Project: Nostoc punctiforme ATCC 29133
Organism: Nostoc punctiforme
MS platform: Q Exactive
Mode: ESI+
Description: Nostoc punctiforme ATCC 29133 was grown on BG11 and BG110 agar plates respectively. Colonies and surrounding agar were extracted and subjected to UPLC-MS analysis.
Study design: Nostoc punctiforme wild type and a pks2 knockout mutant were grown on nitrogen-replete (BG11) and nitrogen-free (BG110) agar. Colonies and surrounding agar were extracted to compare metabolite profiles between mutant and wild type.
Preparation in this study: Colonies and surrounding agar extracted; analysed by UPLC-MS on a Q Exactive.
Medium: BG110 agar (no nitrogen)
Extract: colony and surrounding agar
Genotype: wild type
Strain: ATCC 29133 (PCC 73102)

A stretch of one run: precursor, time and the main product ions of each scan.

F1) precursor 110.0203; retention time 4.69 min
87.004 100%
88.024 35%
79.018 29%
56.966 20%
96.010 18%
97.010 7%
86.007 5%
88.005 5%
77.999 4%
97.029 3%

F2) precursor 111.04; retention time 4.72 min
87.004 100%
88.024 39%
79.018 32%
56.966 20%
96.010 18%
97.010 8%
70.013 4%
77.999 3%
97.029 3%
86.007 3%

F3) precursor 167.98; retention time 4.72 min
84.960 100%
102.971 18%
124.087 14%
167.977 13%
143.997 7%
139.982 6%
116.966 6%
166.097 5%
120.981 5%
125.986 5%

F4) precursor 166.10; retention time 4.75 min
84.960 100%
124.087 26%
102.971 22%
166.097 12%
143.997 10%
120.981 9%
125.986 6%
141.979 5%
139.982 4%
116.966 4%

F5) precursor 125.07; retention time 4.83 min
84.960 100%
125.071 53%
102.971 18%
56.966 10%
79.018 9%
88.024 8%
81.015 6%
90.020 6%
120.981 5%
81.070 5%

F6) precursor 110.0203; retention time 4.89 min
87.004 100%
79.018 28%
88.024 28%
96.010 18%
56.965 18%
97.010 6%
86.007 5%
88.005 5%
77.999 4%
97.029 3%

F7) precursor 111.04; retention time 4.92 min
87.004 100%
88.024 35%
79.018 31%
56.966 24%
96.010 19%
97.010 7%
77.999 5%
88.004 5%
97.029 3%
98.008 3%

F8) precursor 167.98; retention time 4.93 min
84.960 100%
102.970 17%
124.087 16%
167.977 14%
143.997 7%
139.982 6%
125.986 6%
116.966 6%
166.097 6%
120.981 6%

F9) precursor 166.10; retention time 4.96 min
84.960 100%
124.087 23%
102.970 18%
166.097 11%
143.997 8%
120.981 6%
125.986 6%
141.978 4%
116.966 3%
139.982 3%

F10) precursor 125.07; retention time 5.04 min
84.960 100%
125.071 45%
102.970 16%
56.966 8%
79.018 7%
88.024 6%
120.981 6%
81.070 4%
95.050 4%
81.015 4%

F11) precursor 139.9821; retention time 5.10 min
116.966 100%
139.982 77%
80.946 19%
56.966 16%
98.984 10%
117.966 9%
115.970 8%
95.086 8%
98.956 7%
113.964 6%

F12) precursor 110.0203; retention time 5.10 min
87.004 100%
88.024 33%
79.018 30%
96.010 20%
56.966 18%
97.010 6%
77.999 5%
88.005 5%
86.007 4%
70.013 3%

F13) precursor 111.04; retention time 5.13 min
87.004 100%
88.024 36%
79.018 30%
96.010 21%
56.966 18%
97.010 8%
88.005 7%
89.002 4%
86.007 4%
97.029 4%

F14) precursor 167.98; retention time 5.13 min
84.960 100%
102.971 19%
124.087 16%
167.977 14%
143.996 8%
120.981 7%
116.966 6%
166.097 6%
139.982 6%
125.986 6%

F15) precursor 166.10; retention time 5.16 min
84.960 100%
124.087 25%
102.971 17%
166.097 11%
143.997 8%
125.986 6%
120.981 5%
141.978 4%
139.982 3%
116.966 3%

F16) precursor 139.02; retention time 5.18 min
116.966 100%
56.966 18%
80.946 10%
115.970 9%
98.984 9%
114.971 9%
98.956 5%
81.070 4%
93.070 3%
95.086 3%

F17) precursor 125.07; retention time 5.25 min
84.960 100%
125.071 43%
102.970 17%
56.966 7%
79.018 7%
120.981 6%
88.024 6%
81.070 5%
95.049 4%
81.015 4%

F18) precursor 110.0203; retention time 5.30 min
87.004 100%
88.024 30%
79.018 28%
96.010 20%
56.966 17%
97.010 6%
86.007 5%
88.005 5%
70.013 3%
77.999 3%

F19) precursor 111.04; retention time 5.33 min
87.004 100%
88.024 34%
79.018 28%
56.966 22%
96.010 20%
97.010 7%
97.029 3%
77.999 3%
98.008 3%
86.007 3%

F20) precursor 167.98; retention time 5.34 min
84.960 100%
102.970 19%
124.087 16%
167.977 14%
143.996 8%
116.966 7%
166.097 7%
139.982 6%
125.986 6%
120.981 5%

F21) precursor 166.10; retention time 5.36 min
84.960 100%
124.087 24%
102.970 16%
166.097 13%
143.996 9%
125.986 6%
120.981 5%
141.978 4%
139.982 3%
116.966 3%

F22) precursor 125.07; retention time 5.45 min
84.960 100%
125.071 45%
102.971 20%
56.966 8%
79.018 8%
88.024 7%
120.981 6%
95.050 5%
81.015 5%
90.020 4%

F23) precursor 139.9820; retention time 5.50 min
116.966 100%
139.982 74%
56.966 21%
80.946 18%
98.985 10%
95.086 7%
117.966 7%
115.970 7%
98.956 6%
113.964 5%

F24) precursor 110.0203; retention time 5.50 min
87.004 100%
88.024 37%
79.018 33%
56.966 21%
96.010 20%
97.010 7%
88.004 6%
86.007 5%
77.999 4%
97.029 4%

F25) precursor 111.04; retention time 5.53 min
87.004 100%
88.024 30%
79.018 24%
56.966 20%
96.010 19%
88.005 6%
97.010 6%
77.999 5%
86.007 3%
97.029 3%

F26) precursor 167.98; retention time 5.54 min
84.960 100%
102.971 18%
124.087 16%
167.977 13%
143.997 8%
116.966 6%
139.982 6%
166.097 6%
120.981 6%
125.986 5%

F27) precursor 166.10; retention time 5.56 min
84.960 100%
124.087 24%
102.970 17%
166.097 11%
143.996 8%
125.986 7%
120.981 5%
141.979 4%
139.982 3%
116.966 3%

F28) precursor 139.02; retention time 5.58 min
116.966 100%
56.966 19%
80.946 13%
115.970 11%
98.984 10%
114.971 8%
98.956 5%
81.070 4%
121.029 3%
93.070 3%

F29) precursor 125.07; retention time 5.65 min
84.960 100%
125.071 51%
102.970 16%
79.018 11%
56.965 10%
88.024 8%
90.020 7%
81.015 6%
120.981 5%
95.049 5%

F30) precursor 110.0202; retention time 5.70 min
87.004 100%
79.018 25%
88.024 25%
96.010 20%
56.966 16%
86.007 5%
97.010 4%
88.005 4%
77.999 3%
70.013 3%

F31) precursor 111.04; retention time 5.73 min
87.004 100%
88.024 34%
79.018 33%
96.010 23%
56.965 18%
97.010 7%
88.005 6%
77.999 3%
70.013 3%
86.007 3%

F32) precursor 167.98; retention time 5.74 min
84.960 100%
102.971 20%
167.977 14%
124.087 14%
143.997 7%
120.981 7%
139.982 6%
116.966 6%
125.986 5%
166.097 5%

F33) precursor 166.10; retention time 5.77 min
84.960 100%
124.087 20%
102.970 19%
166.097 10%
143.996 9%
125.986 6%
120.981 5%
141.978 4%
139.982 3%
116.966 3%

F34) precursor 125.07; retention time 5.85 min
84.960 100%
125.071 43%
102.971 18%
79.018 9%
56.966 9%
88.024 8%
120.981 5%
81.015 5%
90.020 5%
81.070 4%

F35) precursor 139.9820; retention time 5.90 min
116.966 100%
139.982 72%
80.945 19%
56.965 18%
98.984 10%
115.970 8%
117.966 7%
95.086 7%
98.956 7%
113.964 5%

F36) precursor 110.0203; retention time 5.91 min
87.004 100%
88.024 28%
79.018 24%
96.010 19%
56.966 17%
97.010 7%
88.005 5%
86.007 4%
77.999 4%
70.013 2%

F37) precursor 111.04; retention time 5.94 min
87.004 100%
88.024 30%
79.018 28%
56.966 21%
96.010 20%
97.010 8%
88.005 6%
77.999 4%
97.029 3%
86.007 3%

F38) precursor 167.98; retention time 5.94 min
84.960 100%
102.970 20%
124.087 16%
167.977 14%
143.997 10%
120.981 7%
166.097 7%
116.966 7%
139.982 6%
125.986 5%

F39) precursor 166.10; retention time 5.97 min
84.960 100%
124.087 26%
102.970 17%
166.097 12%
143.997 8%
125.986 6%
120.981 5%
141.978 4%
139.982 3%
116.966 3%

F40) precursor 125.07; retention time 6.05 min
84.960 100%
125.071 47%
102.971 18%
56.965 9%
79.018 8%
81.015 7%
88.024 7%
120.981 6%
95.049 5%
90.020 5%

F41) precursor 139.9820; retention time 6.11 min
116.966 100%
139.982 75%
80.945 17%
56.966 17%
98.984 9%
115.970 8%
117.966 7%
98.956 7%
95.086 6%
113.964 5%

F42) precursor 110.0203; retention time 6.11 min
87.004 100%
88.024 29%
79.018 27%
96.010 19%
56.966 16%
88.005 5%
97.010 5%
86.007 5%
77.999 4%
97.028 3%

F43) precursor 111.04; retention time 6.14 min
87.004 100%
88.024 33%
79.018 32%
96.010 25%
56.966 22%
97.010 7%
88.005 5%
77.999 4%
70.013 3%
86.007 3%

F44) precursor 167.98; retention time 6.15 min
84.960 100%
124.087 18%
102.971 18%
167.977 15%
143.997 8%
166.097 7%
116.966 7%
139.982 6%
120.981 6%
125.986 5%

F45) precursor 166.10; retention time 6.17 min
84.960 100%
124.087 26%
102.970 16%
166.097 12%
143.996 8%
125.986 6%
120.981 5%
141.978 4%
139.982 4%
116.966 3%

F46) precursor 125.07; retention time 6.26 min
84.960 100%
125.071 47%
102.970 19%
56.965 9%
79.018 8%
88.024 7%
120.981 6%
81.015 6%
95.050 5%
81.070 4%

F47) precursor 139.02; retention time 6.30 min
116.966 100%
56.966 17%
80.945 12%
115.970 9%
98.984 9%
114.971 8%
98.956 5%
81.070 4%
95.086 3%
117.966 3%

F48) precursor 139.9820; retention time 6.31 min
116.966 100%
139.982 76%
80.946 20%
56.966 17%
98.984 10%
115.970 9%
117.966 7%
95.086 7%
98.956 7%
100.076 5%

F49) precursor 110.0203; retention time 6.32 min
87.004 100%
79.018 31%
88.024 29%
96.010 19%
56.966 18%
97.010 7%
88.005 6%
86.007 4%
77.999 4%
97.029 3%

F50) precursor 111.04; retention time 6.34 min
87.004 100%
88.024 33%
79.018 29%
96.010 22%
56.966 18%
97.010 9%
88.005 5%
77.999 5%
97.029 4%
86.007 4%

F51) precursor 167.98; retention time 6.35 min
84.960 100%
102.970 18%
124.087 17%
167.977 13%
143.997 8%
166.097 7%
116.966 7%
139.982 7%
120.981 6%
125.986 5%

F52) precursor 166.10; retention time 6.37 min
84.960 100%
124.087 27%
102.970 20%
166.097 12%
143.997 9%
125.986 6%
120.981 6%
141.978 4%
116.966 3%
139.982 3%

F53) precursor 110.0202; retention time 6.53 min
87.004 100%
88.024 34%
79.018 27%
96.010 19%
56.966 19%
97.010 9%
88.004 7%
86.007 5%
77.999 4%
70.013 3%

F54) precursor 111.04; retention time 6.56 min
87.004 100%
88.024 32%
79.018 31%
56.966 21%
96.010 18%
97.010 7%
88.004 5%
70.013 4%
77.999 4%
89.002 4%

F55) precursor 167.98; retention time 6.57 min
84.960 100%
102.970 20%
124.087 18%
167.977 16%
143.997 9%
120.981 8%
139.982 8%
116.966 7%
166.097 7%
125.986 5%

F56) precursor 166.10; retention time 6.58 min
84.960 100%
124.087 28%
102.970 18%
166.097 13%
143.996 9%
125.986 7%
120.981 6%
141.978 5%
139.982 4%
116.966 3%

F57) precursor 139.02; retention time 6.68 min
116.966 100%
56.966 16%
80.946 11%
98.984 10%
115.970 10%
114.971 9%
81.070 4%
98.956 4%
121.028 3%
93.070 3%

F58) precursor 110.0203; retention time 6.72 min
87.004 100%
88.024 30%
79.018 25%
96.010 21%
56.966 17%
88.005 7%
97.010 7%
86.007 5%
77.999 4%
70.013 3%

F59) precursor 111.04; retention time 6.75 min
87.004 100%
88.024 30%
79.018 25%
96.010 19%
56.966 18%
97.010 7%
88.005 6%
77.999 4%
86.007 3%
98.007 3%

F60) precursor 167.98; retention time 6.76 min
84.960 100%
102.970 20%
124.087 19%
167.977 17%
166.097 8%
116.966 7%
139.982 7%
143.996 7%
120.981 6%
125.986 6%

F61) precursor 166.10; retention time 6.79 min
84.960 100%
124.087 31%
102.970 20%
166.097 13%
143.997 9%
120.981 8%
125.986 6%
141.978 5%
139.982 5%
116.966 4%

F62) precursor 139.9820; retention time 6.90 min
116.966 100%
139.982 73%
80.946 18%
56.966 14%
98.984 10%
117.966 8%
115.970 8%
95.086 6%
98.956 6%
114.971 5%

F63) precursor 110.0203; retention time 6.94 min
87.004 100%
79.018 23%
88.024 23%
96.010 18%
56.966 15%
97.010 7%
88.005 5%
86.007 5%
77.999 4%
97.028 2%

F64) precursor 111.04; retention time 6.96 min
87.004 100%
88.023 36%
79.018 28%
56.966 20%
96.010 19%
97.010 8%
88.005 7%
89.002 4%
97.029 4%
98.007 3%

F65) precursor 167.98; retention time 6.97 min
84.960 100%
124.087 22%
102.970 20%
167.977 18%
143.996 9%
116.966 8%
166.097 7%
120.981 7%
139.982 7%
125.986 5%

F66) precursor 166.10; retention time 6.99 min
84.960 100%
124.087 35%
102.971 21%
166.097 15%
143.997 10%
120.981 8%
141.979 6%
125.986 5%
139.982 5%
116.966 4%

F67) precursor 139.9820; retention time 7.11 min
116.966 100%
139.982 76%
80.946 19%
56.966 15%
98.984 11%
117.966 8%
115.970 7%
95.086 7%
98.956 7%
114.971 5%

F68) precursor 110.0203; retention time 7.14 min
87.004 100%
88.024 25%
79.018 23%
96.010 19%
56.966 15%
97.010 7%
88.005 7%
86.007 5%
77.999 4%
70.013 3%

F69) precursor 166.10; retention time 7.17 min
84.960 100%
124.087 38%
166.097 18%
102.971 17%
143.997 8%
125.986 7%
141.979 5%
139.982 5%
120.981 5%
116.966 4%

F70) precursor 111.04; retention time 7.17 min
87.004 100%
88.024 33%
79.018 26%
56.966 21%
96.010 19%
97.010 7%
88.005 7%
98.008 5%
97.029 3%
77.999 3%

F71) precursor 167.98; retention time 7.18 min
84.960 100%
124.087 25%
102.971 17%
167.977 17%
166.097 9%
139.982 8%
143.997 7%
116.966 7%
125.986 5%
120.981 5%

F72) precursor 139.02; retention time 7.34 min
116.966 100%
56.966 18%
98.984 12%
115.970 9%
114.971 8%
80.945 7%
81.070 4%
98.956 4%
93.070 3%
121.028 3%

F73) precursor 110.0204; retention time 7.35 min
87.004 100%
79.018 32%
88.024 24%
56.966 17%
96.010 13%
88.004 11%
97.010 8%
77.999 8%
86.007 4%
70.013 4%

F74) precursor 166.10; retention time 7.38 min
84.960 100%
124.087 52%
166.097 24%
102.971 16%
143.997 8%
125.986 6%
125.071 5%
141.978 4%
139.982 4%
120.981 4%

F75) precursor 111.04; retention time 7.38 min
87.004 100%
88.024 31%
79.018 27%
56.966 20%
96.010 18%
97.010 9%
88.004 6%
98.007 5%
97.029 4%
77.999 4%

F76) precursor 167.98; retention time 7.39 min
84.960 100%
124.087 35%
102.970 18%
167.977 15%
166.097 13%
143.996 7%
116.966 7%
139.982 7%
125.986 6%
120.981 5%

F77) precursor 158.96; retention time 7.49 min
157.083 100%
128.951 85%
113.964 43%
135.945 40%
55.935 39%
146.961 32%
153.955 22%
88.969 16%
131.974 16%
107.951 14%

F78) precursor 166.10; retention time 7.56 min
84.960 100%
124.087 85%
166.097 39%
102.970 14%
125.071 8%
143.996 7%
125.986 7%
148.086 6%
125.090 5%
141.978 5%

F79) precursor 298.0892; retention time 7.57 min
226.068 100%
298.089 84%
208.058 29%
83.011 15%
113.021 13%
227.072 9%
57.071 4%
148.037 4%
138.055 4%
209.061 3%

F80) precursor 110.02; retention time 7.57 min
87.004 100%
79.018 28%
88.023 28%
96.010 20%
56.966 17%
97.010 10%
88.005 8%
86.007 5%
77.999 4%
97.029 2%

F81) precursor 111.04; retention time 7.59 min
87.004 100%
88.024 30%
79.018 25%
96.010 24%
56.966 18%
97.010 10%
88.005 9%
77.999 4%
89.002 4%
98.008 3%

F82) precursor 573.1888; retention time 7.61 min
298.089 100%
226.068 28%
299.092 13%
208.058 10%
113.021 3%
83.011 3%

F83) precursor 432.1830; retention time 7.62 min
298.089 100%
226.068 34%
157.083 18%
299.092 13%
208.058 12%
98.985 4%
113.021 4%
83.011 3%
227.072 3%
82.066 2%

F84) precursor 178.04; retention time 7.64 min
146.961 100%
128.951 66%
153.956 46%
98.984 36%
154.969 34%
135.945 26%
125.961 18%
158.961 15%
119.049 14%
55.935 14%

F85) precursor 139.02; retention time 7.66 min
116.966 100%
56.966 32%
98.984 22%
80.946 12%
114.971 8%
115.970 8%
81.070 5%
98.956 4%
96.045 4%
121.028 3%

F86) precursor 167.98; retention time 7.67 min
84.960 100%
124.087 92%
166.097 37%
102.971 14%
167.977 12%
125.071 9%
125.091 9%
143.997 6%
116.966 6%
125.986 6%

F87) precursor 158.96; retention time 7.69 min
157.083 100%
128.951 48%
135.945 27%
55.935 25%
146.961 18%
113.964 16%
153.955 12%
107.951 9%
114.972 8%
88.969 7%

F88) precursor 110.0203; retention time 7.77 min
87.004 100%
79.018 27%
88.024 22%
56.966 17%
96.010 14%
88.005 9%
97.010 8%
77.999 6%
86.007 4%
70.013 3%

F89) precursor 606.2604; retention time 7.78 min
240.108 100%
196.083 72%
222.098 27%
168.088 16%
165.064 14%
238.093 12%
241.111 10%
166.072 9%
220.083 7%
180.088 6%

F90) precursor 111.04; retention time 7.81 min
87.004 100%
88.024 31%
79.018 23%
56.966 20%
96.010 20%
97.010 11%
88.005 9%
77.999 5%
98.008 4%
86.007 4%

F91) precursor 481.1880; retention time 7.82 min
463.177 100%
481.187 26%
464.181 25%
389.140 7%
107.967 5%
157.083 3%

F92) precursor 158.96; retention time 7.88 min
157.083 100%
128.951 30%
135.945 13%
55.935 12%
146.961 10%
113.964 9%
114.972 6%
88.969 6%
72.938 5%
153.956 5%

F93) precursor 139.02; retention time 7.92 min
116.966 100%
56.966 51%
98.984 31%
80.946 10%
115.970 9%
114.971 7%
81.070 6%
97.992 4%
93.070 4%
98.956 4%

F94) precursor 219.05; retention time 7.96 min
217.104 100%
191.059 32%
194.943 30%
172.952 25%
178.950 25%
149.012 22%
209.069 17%
190.963 15%
219.053 15%
151.027 14%

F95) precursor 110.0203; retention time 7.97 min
87.004 100%
88.024 26%
96.010 22%
79.018 22%
56.966 15%
97.010 11%
88.005 7%
86.007 4%
77.999 4%
67.055 2%

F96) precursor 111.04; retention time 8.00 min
87.004 100%
79.018 29%
88.024 22%
56.965 18%
96.010 16%
97.010 12%
88.005 10%
98.008 5%
77.999 5%
89.002 3%

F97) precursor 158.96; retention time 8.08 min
157.083 100%
128.951 16%
135.945 11%
55.935 9%
146.961 5%
107.950 4%
88.969 2%

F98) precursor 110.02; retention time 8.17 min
87.004 100%
88.024 26%
79.018 22%
96.010 20%
56.966 15%
97.010 14%
88.005 8%
86.007 5%
97.028 3%
77.999 3%

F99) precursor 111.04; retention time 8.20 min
87.004 100%
88.024 26%
79.018 24%
96.010 19%
56.966 19%
88.005 13%
97.010 12%
98.008 4%
89.002 4%
97.029 4%

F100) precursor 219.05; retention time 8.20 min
217.104 100%
191.059 58%
209.069 33%
178.950 25%
172.952 24%
151.027 23%
149.012 22%
189.043 22%
219.053 22%
194.943 19%
